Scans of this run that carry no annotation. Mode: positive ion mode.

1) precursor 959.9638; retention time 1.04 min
strong (>30%): 959.9683
medium (5-30%): 465.8051 752.6717
weak (<5%): 563.8187 616.7747 799.7437 834.6070

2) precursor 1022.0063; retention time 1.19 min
strong (>30%): 943.9921 944.9892
medium (5-30%): 279.1840 566.4824 691.2554 755.0049 755.0760 812.4634 862.2239 928.7819 941.1114 946.0050
weak (<5%): 944.1166 947.0236

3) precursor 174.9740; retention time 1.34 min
strong (>30%): 97.9944 106.9996 116.0050 137.0022 146.0069
medium (5-30%): 102.0048 107.0875 117.0035 125.0099 137.9995 141.9859 156.9610 158.9686 169.0309

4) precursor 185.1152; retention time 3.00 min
strong (>30%): 185.1146
medium (5-30%): 95.0828 111.0412 116.9568 119.0236 127.0929 128.9636 134.0324 138.0647 139.9890 144.0475 151.0724 166.9941 183.1006

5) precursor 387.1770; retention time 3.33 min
strong (>30%): 387.1762
medium (5-30%): 149.0561 213.1189 233.1369 245.1550 261.1480 271.1042 293.1792 308.9754 369.1404 369.1636 371.1758 385.1112 385.1601

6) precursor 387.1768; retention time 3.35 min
strong (>30%): 387.1776
medium (5-30%): 105.0709 109.0652 133.0664 149.0246 151.0725 205.1297 209.1081 252.1331 289.1395 313.1971 343.1522 371.1847 385.1646

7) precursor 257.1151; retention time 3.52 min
strong (>30%): 181.1234
medium (5-30%): 107.0488 107.0895 131.0446 143.0885 157.1029 163.1103 167.1087 181.0016 185.0729 189.1292 195.1015 219.0640 257.1120

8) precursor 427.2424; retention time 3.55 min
strong (>30%): 247.1307
medium (5-30%): 203.1044 204.1075 245.1157 248.1321 425.2121
weak (<5%): 133.0618 165.1266 209.1196 250.1759 265.1377 335.1826 352.1724 363.1821

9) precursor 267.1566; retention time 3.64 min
strong (>30%): 267.1566
medium (5-30%): 101.0027 137.0585 139.1143 185.1351 189.0877 203.1045 207.1354 219.1036 230.9540 249.1461 255.1268 265.1418
weak (<5%): 197.1054

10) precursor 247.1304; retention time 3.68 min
strong (>30%): 204.1076 245.1135 247.1296
medium (5-30%): 125.0639 133.0136 159.1176 161.1400 187.1065 196.0925 203.1043 205.1182 207.0926 223.2016 245.1614

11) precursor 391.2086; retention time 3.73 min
strong (>30%): 389.1937 391.2090
medium (5-30%): 123.1154 177.0949 205.0853 238.1662 279.1953 293.1387 319.1491 343.1603 344.1550 345.1670 373.1976 387.1960

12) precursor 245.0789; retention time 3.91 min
strong (>30%): 245.0792
medium (5-30%): 203.1044
weak (<5%): 92.1253 95.0092 122.0698 151.0066 168.8268 177.0923 189.0535 190.0722 191.1218 204.1044 211.0857 222.9877

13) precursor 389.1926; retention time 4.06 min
strong (>30%): 389.1934
medium (5-30%): 177.0562 189.0472 193.1263 207.0965 245.1155 247.1304 261.0903 263.0810 281.7273 329.2103 345.1685 355.2083 387.1779

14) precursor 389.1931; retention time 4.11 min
strong (>30%): 389.1937
medium (5-30%): 151.1117 191.1086 245.0761 263.1291 287.1247 305.1357 341.1351 343.1489 345.1693 346.1756 347.1840 373.1970 387.1765

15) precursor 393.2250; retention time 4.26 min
strong (>30%): 391.2097 393.2238
medium (5-30%): 137.0455 205.0790 245.1105 249.1496 305.1432 309.1656 327.1609 329.1695 329.2108 345.1630 347.1839 375.2202

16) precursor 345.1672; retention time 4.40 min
strong (>30%): 345.1677
medium (5-30%): 343.1864
weak (<5%): 136.0494 157.1004 163.1081 191.0991 192.0831 205.0840 213.1278 221.0806 263.1945 278.1474 281.1996 309.0826

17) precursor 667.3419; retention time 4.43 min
strong (>30%): 345.1658 346.1685
medium (5-30%): 143.0861 331.1465 342.1526 343.1437 347.1794 348.1875 369.1652 413.1942 437.1924 524.0856 665.3370 665.3951

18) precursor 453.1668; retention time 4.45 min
strong (>30%): 453.1667
medium (5-30%): 121.1041 123.1130 147.0872 165.0721 209.0822 218.1341 221.1131 338.9206 341.1667 363.1512 375.1411 375.2237 398.0891

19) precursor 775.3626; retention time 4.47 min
strong (>30%): 437.1931 438.1971
medium (5-30%): 152.0869 218.9314 360.1880 439.2026 453.1708 454.1678
weak (<5%): 107.9837 173.0996 219.1022 447.2520 461.1815 773.3395

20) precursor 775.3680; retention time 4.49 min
strong (>30%): 437.1917 438.1946
medium (5-30%): 329.8550 345.1747 375.1551 415.2019 439.2035 440.2062 449.0893 453.1707 454.1800 553.3198 632.6482 741.4221

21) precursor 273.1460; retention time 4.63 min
strong (>30%): 273.1449
medium (5-30%): 121.1064 135.0802 149.1292 157.0976 163.1142 174.0936 185.1028 190.0446 201.1245 203.1392 213.1628 253.2802 271.1266

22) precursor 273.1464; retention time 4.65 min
strong (>30%): 273.1455
medium (5-30%): 95.0538 133.0596 135.0802 137.0966 147.1211 159.1187 171.1146 197.1503 199.1109 203.1043 213.1660 215.1415 231.1705

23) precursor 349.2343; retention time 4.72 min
strong (>30%): 273.1458 349.2355
medium (5-30%): 107.0489 113.0659 125.0676 131.0834 165.0927 187.0739 200.0899 235.0740 287.1402 347.1804 347.2193 347.2519

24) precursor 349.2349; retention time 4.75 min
strong (>30%): 349.2346
medium (5-30%): 273.1455 347.1798
weak (<5%): 149.0578 149.1000 153.0926 177.1399 181.0981 198.1184 287.1671 288.1001 291.1514 333.2132 341.0640

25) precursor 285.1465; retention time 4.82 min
strong (>30%): 285.1473
medium (5-30%): 123.1169 159.0348 166.1377 173.0972 205.1126 207.1300 215.0325 218.9258 226.1133 252.1002 267.1682 269.1074 283.0786

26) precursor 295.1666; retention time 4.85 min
strong (>30%): 295.1674
medium (5-30%): 109.0786 124.9875 170.0159 175.1099 199.0974 222.1178 223.2107 226.9581 233.1556 237.0802 240.1176 257.1499 293.2498

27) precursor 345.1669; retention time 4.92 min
strong (>30%): 345.1698
medium (5-30%): 99.0436 127.0228 129.8490 148.0447 197.1112 223.1125 228.0898 260.0398 263.1262 265.1615 287.1247 301.1357 327.1945

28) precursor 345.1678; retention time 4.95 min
strong (>30%): 345.1665
medium (5-30%): 109.1055 133.0618 187.1364 193.0885 226.1311 245.1520 245.1738 247.1693 249.8770 257.0475 327.1962 342.7752 343.1558

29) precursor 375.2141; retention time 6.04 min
strong (>30%): 375.2111
medium (5-30%): 163.1115 187.0766 229.1167 257.1495 288.3331 289.1800 299.1631 307.0669 327.1577 329.1709 331.2227 358.2306 373.1947

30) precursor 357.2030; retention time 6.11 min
strong (>30%): 357.2041
medium (5-30%): 199.1758 242.2861 279.1919 279.2258 280.1925 289.1779 355.1877 355.2838
weak (<5%): 147.0848 204.1473 220.9362 237.1351 290.1949

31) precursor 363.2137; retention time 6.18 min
strong (>30%): 275.1231 361.2367 363.2133
medium (5-30%): 164.0432 177.0847 189.0937 192.1168 234.1198 239.1235 247.1307 257.1975 276.1294 287.0808 361.1988

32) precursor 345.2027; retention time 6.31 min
strong (>30%): 345.2034
medium (5-30%): 127.1169 160.0729 179.0388 180.1163 265.0413 274.0696 284.2112 307.1309 311.1714 320.8477 326.1745 341.2990 343.1893

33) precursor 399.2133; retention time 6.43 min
strong (>30%): 399.2109
medium (5-30%): 199.1112 207.0840 208.1134 235.1745 258.1583 259.1656 265.1580 283.2659 312.0323 353.1719 356.9131 397.2033 397.2331

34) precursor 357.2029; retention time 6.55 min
strong (>30%): 357.2043
medium (5-30%): 233.1491 355.1900
weak (<5%): 93.0656 148.1269 155.1060 156.1041 165.1385 197.0886 201.1497 288.9281 297.1813 301.1664 340.1895

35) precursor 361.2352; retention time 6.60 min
strong (>30%): 359.2182 361.2342
medium (5-30%): 116.0652 153.0536 178.0976 207.0725 258.1238 286.3088 313.1759 327.2141 359.1631
weak (<5%): 93.0694 121.1019 293.1520

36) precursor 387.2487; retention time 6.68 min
strong (>30%): 387.2490
medium (5-30%): 181.0913 213.1364 214.0060 301.1733 311.1689 343.1908 344.1900 368.2352 369.2476 370.7270 371.2145 372.2364 385.2346

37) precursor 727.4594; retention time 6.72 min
strong (>30%): 727.4587
medium (5-30%): 119.0909 136.0979 174.1092 203.1088 233.1157 285.2087 348.2254 373.1914 401.2251 419.1830 494.2460 705.4031 725.3864

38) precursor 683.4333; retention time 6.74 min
strong (>30%): 683.4341
medium (5-30%): 95.0518 109.1034 163.0683 179.0841 227.1408 245.1551 341.1631 341.2109 399.3768 411.8829 461.2885 520.2655 681.3923

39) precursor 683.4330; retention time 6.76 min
strong (>30%): 683.4308
medium (5-30%): 175.0771 189.0526 199.1084 225.0788 226.9536 261.1063 285.1913 303.1247 316.1841 425.2301 435.2203 483.2813 664.4665

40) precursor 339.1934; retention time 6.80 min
strong (>30%): 339.1941
medium (5-30%): 319.2280
weak (<5%): 109.1013 128.9930 157.0979 195.1415 216.1924 273.1899 275.1996 283.2055 291.1912 308.3167 337.1984 337.2403

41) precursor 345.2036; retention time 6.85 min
strong (>30%): 345.2042
weak (<5%): 107.0941 119.0887 148.1196 178.0962 187.1118 221.1131 259.1275 299.1601 328.2157 342.2005 342.2336 343.2159 343.2523

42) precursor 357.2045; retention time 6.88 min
strong (>30%): 311.1598 357.2035
medium (5-30%): 147.1040 201.0904 205.1523 247.0878 299.1587 307.0842 312.1663 339.1952 340.2088 342.1968 355.1962 355.2749

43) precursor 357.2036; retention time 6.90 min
strong (>30%): 311.1623 357.2049
medium (5-30%): 131.0878 153.0524 168.0774 213.1218 220.9325 221.1426 229.1187 230.1208 269.1480 299.1645 312.1663 355.1800

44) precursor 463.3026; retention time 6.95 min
strong (>30%): 463.3031
weak (<5%): 147.0790 149.1326 182.1145 217.1240 219.1051 221.1147 227.0627 238.1505 249.1444 280.0891 345.7996 387.2256 460.2971

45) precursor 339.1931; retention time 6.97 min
strong (>30%): 339.1925
weak (<5%): 79.1018 123.0833 130.0917 139.0768 149.0982 195.1349 239.2730 280.9259 288.2385 289.1617 291.1925 337.1796 337.2368

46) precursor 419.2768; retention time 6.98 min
strong (>30%): 419.2750
medium (5-30%): 173.0577 180.0709 187.0710 193.0857 209.1052 219.1083 275.1252 281.1328 313.1749 314.1787 319.1531 371.2255 385.2356

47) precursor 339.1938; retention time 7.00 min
strong (>30%): 339.1940
medium (5-30%): 309.1525
weak (<5%): 147.1137 149.0562 166.1299 181.0915 205.1295 207.0983 225.0937 225.1146 256.2535 263.1751 273.1873 280.9026

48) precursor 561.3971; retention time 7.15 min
strong (>30%): 561.3969
medium (5-30%): 107.0858 158.9669 161.1044 161.1373 225.0637 259.1255 288.9192 307.2202 331.2175 344.1249 504.2158 516.4677 559.8459

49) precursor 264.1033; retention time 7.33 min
strong (>30%): 163.1130 163.1342 197.0494 201.0367 201.0592 205.1009 209.1549 217.1591 226.1159 228.1289 228.2067 237.8004 245.1343 252.8745

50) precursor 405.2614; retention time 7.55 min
strong (>30%): 405.2610
medium (5-30%): 251.1620 357.2028 387.2466 390.2011 403.1902
weak (<5%): 113.8694 123.0458 222.1146 235.1304 270.0941 311.1786 389.2169 403.2263

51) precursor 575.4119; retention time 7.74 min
strong (>30%): 575.4127
medium (5-30%): 149.1290 209.0447 226.9457 235.0890 235.1275 252.1440 258.2773 343.7005 361.2350 407.2105 465.7403 556.3948 573.1762

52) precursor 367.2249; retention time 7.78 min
strong (>30%): 367.2223
medium (5-30%): 107.0859 142.0856 179.0894 231.1084 262.1461 263.1234 278.2967 279.1274 295.0634 300.7280 305.2525 340.1125 350.2664

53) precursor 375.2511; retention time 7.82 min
strong (>30%): 375.2526
medium (5-30%): 154.0025 185.1188 220.0075 235.1225 248.1418 250.9098 272.0534 286.1538 331.1727 353.1665 373.1633 373.2274 373.2862

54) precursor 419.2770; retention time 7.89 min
strong (>30%): 419.2744
medium (5-30%): 107.0569 142.0569 233.2219 303.1901 317.2144 325.8759 333.7227 343.2210 344.2407 378.9729 402.2715 416.2401 417.2552

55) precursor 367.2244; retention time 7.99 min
strong (>30%): 367.2247
medium (5-30%): 327.2014 365.2071 365.2549
weak (<5%): 108.0912 113.0985 140.1185 145.1036 147.1210 159.1150 223.0766 303.2216 307.2153 325.2195

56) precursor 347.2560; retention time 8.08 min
strong (>30%): 347.2571
medium (5-30%): 109.0680 123.0833 161.1297 173.1349 185.1296 213.1276 265.1910 275.1909 276.2121 283.2044 301.2173 329.2491 345.2403

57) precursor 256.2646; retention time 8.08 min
strong (>30%): 256.2640
medium (5-30%): 175.1447
weak (<5%): 68.9117 113.0615 119.0865 139.1448 139.9937 160.0300 171.1125 176.1530 177.1741 203.1378 215.1401 251.8312

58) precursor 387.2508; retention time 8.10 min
strong (>30%): 341.2070 385.2342 387.2510
medium (5-30%): 123.0391 203.1269 209.1101 211.2432 218.1234 259.1369 260.1750 334.3960 339.1862 342.2339 369.2379

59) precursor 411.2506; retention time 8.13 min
strong (>30%): 284.1753 313.1759 325.1770 411.2495
medium (5-30%): 182.1091 203.1073 205.0781 243.1365 285.1788 299.1561 301.1749 326.1814 393.2387 394.2510

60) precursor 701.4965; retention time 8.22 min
strong (>30%): 275.1603 363.2511 364.2525
medium (5-30%): 123.0510 179.1028 223.1312 226.9505 237.1443 292.1648 345.2389 346.2480 360.2449 361.2331 379.2443

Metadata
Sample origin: Cyanobacteria
Instrument: maXis
Preparation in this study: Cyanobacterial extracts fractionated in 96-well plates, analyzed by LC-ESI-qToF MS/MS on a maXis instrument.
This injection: method: LC-ESI-qToF MS/MS, maXis
Study: Cyanobacteria
